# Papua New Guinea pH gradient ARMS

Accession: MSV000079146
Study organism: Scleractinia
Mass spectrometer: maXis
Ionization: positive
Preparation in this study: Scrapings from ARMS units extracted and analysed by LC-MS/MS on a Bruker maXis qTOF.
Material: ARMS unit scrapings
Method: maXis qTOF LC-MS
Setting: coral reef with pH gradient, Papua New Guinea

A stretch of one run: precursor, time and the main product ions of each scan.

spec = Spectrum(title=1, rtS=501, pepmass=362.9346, peaks={104.965: 29, 143.083: 30, 151.093: 23, 158.963: 75, 212.145: 24, 223.122: 30, 305.135: 21, 347.159: 25, 360.251: 38, 361.245: 100})

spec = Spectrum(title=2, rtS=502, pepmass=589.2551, peaks={200.959: 18, 217.090: 10, 512.194: 12, 512.227: 11, 513.218: 15, 533.260: 28, 543.228: 31, 545.253: 25, 546.256: 11, 587.228: 100})

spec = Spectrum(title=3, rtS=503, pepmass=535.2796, peaks={264.914: 45, 337.679: 44, 436.283: 43, 447.217: 57, 463.252: 57, 475.231: 67, 506.223: 50, 507.274: 100, 508.264: 53, 508.323: 55})

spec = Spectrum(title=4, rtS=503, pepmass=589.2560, peaks={200.953: 15, 327.185: 16, 500.229: 14, 513.242: 15, 530.236: 14, 533.256: 55, 545.273: 17, 546.260: 22, 575.262: 14, 587.227: 100})

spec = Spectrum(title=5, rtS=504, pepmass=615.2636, peaks={212.995: 14, 276.942: 16, 277.167: 14, 302.197: 15, 404.921: 16, 423.208: 16, 539.243: 100, 540.251: 20, 613.388: 18, 615.268: 16})

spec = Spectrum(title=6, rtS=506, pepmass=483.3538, peaks={158.965: 74, 297.260: 56, 323.215: 50, 333.181: 71, 334.264: 64, 336.929: 60, 349.174: 79, 406.724: 100, 462.342: 54, 481.263: 64})

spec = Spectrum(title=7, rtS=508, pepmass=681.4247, peaks={322.233: 32, 412.219: 32, 437.219: 32, 463.212: 32, 527.312: 45, 603.382: 100, 621.382: 33, 662.789: 32, 679.369: 32, 679.426: 50})

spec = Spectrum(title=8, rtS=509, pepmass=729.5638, peaks={158.960: 84, 242.923: 87, 243.171: 84, 336.925: 84, 362.934: 100, 375.310: 87, 431.863: 87, 686.437: 85, 713.878: 93, 727.507: 85})

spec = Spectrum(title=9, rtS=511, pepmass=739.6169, peaks={226.954: 12, 243.948: 12, 301.914: 11, 381.120: 11, 381.175: 14, 381.298: 100, 382.302: 31, 398.884: 11, 514.895: 13, 737.491: 22})

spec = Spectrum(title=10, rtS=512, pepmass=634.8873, peaks={158.966: 41, 158.988: 12, 226.949: 100, 249.145: 16, 277.142: 14, 303.192: 14, 361.030: 13, 408.201: 12, 427.330: 13, 479.894: 12})

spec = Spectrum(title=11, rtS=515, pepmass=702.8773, peaks={200.943: 15, 226.949: 100, 228.951: 26, 242.935: 13, 361.037: 13, 362.930: 35, 425.759: 14, 430.903: 14, 441.210: 14, 531.281: 12})

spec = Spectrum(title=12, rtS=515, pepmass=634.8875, peaks={117.079: 11, 158.964: 25, 197.135: 13, 226.948: 100, 227.955: 11, 259.927: 11, 315.205: 14, 340.894: 12, 431.296: 15, 450.907: 13})

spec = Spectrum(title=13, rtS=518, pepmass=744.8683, peaks={200.954: 36, 226.945: 16, 336.923: 70, 381.286: 17, 381.297: 26, 385.234: 100, 386.229: 39, 403.245: 16, 404.912: 29, 414.881: 17})

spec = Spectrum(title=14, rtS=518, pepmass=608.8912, peaks={200.950: 100, 249.153: 13, 275.229: 11, 336.924: 11, 339.242: 12, 404.913: 15, 405.907: 13, 407.138: 12, 478.259: 12, 605.312: 13})

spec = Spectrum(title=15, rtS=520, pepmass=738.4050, peaks={158.959: 89, 200.942: 80, 226.945: 93, 242.928: 70, 249.181: 75, 265.954: 100, 332.958: 85, 415.877: 83, 430.914: 73, 447.914: 75})

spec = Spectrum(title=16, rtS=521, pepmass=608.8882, peaks={200.950: 100, 223.082: 19, 249.146: 16, 269.137: 16, 271.864: 19, 277.140: 16, 336.924: 54, 385.221: 25, 463.925: 16, 472.932: 17})

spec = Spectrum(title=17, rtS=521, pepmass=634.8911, peaks={226.950: 100, 228.954: 15, 272.127: 13, 303.922: 12, 315.228: 14, 362.923: 26, 377.328: 13, 385.226: 15, 398.294: 13, 569.318: 18})

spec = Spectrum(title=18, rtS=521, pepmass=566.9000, peaks={119.999: 18, 158.962: 68, 164.073: 16, 174.934: 18, 192.161: 16, 226.949: 100, 227.963: 24, 235.125: 18, 465.319: 17, 565.301: 16})

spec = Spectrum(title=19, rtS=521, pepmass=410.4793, peaks={111.049: 100, 214.255: 88, 226.949: 90, 240.271: 67, 249.146: 83, 270.304: 90, 289.131: 60, 338.926: 72, 376.108: 93, 408.423: 83})

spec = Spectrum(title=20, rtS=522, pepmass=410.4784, peaks={158.179: 62, 173.127: 54, 186.216: 100, 194.191: 51, 214.246: 76, 224.055: 48, 242.287: 47, 262.115: 41, 298.179: 54, 407.124: 46})

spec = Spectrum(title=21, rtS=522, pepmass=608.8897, peaks={90.975: 10, 165.074: 11, 200.949: 100, 226.952: 20, 250.143: 10, 336.923: 21, 362.928: 13, 384.865: 12, 444.298: 10, 606.891: 11})

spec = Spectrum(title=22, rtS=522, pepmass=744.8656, peaks={200.950: 19, 226.948: 18, 270.988: 11, 320.953: 10, 336.919: 33, 385.231: 100, 386.234: 12, 430.907: 13, 442.915: 14, 541.909: 10})

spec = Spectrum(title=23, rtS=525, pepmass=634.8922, peaks={158.967: 37, 226.952: 100, 228.955: 13, 305.248: 16, 345.168: 16, 345.238: 15, 362.916: 15, 417.929: 16, 599.405: 21, 632.469: 17})

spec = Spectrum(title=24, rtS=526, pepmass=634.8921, peaks={158.967: 10, 226.950: 100, 227.949: 11, 279.152: 12, 294.880: 10, 301.060: 12, 307.109: 14, 362.925: 11, 432.867: 10, 499.156: 10})

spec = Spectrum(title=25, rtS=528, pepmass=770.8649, peaks={226.952: 100, 294.936: 16, 362.927: 38, 394.894: 23, 428.904: 14, 430.905: 26, 434.304: 15, 434.408: 20, 498.892: 19, 635.290: 14})

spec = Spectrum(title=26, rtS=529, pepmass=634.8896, peaks={158.964: 20, 200.954: 9, 205.080: 10, 226.953: 100, 227.955: 17, 325.169: 12, 484.425: 8, 497.340: 8, 598.403: 8, 631.436: 8})

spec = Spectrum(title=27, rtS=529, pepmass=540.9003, peaks={191.066: 15, 200.951: 100, 226.950: 41, 242.938: 14, 297.706: 15, 336.924: 81, 404.903: 16, 404.931: 16, 498.370: 18, 539.385: 14})

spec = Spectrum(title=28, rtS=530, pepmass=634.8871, peaks={99.973: 9, 158.962: 28, 226.949: 100, 227.951: 21, 295.020: 11, 296.951: 11, 301.215: 11, 333.199: 9, 335.250: 9, 362.926: 18})

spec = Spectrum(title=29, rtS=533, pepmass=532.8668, peaks={158.968: 16, 226.955: 29, 233.058: 22, 258.900: 16, 326.098: 18, 360.322: 21, 381.275: 17, 395.330: 18, 430.907: 18, 532.865: 100})

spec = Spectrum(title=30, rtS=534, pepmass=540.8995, peaks={132.983: 17, 158.963: 33, 173.019: 13, 177.037: 16, 200.953: 100, 211.037: 17, 243.942: 14, 253.151: 13, 358.159: 14, 538.246: 15})
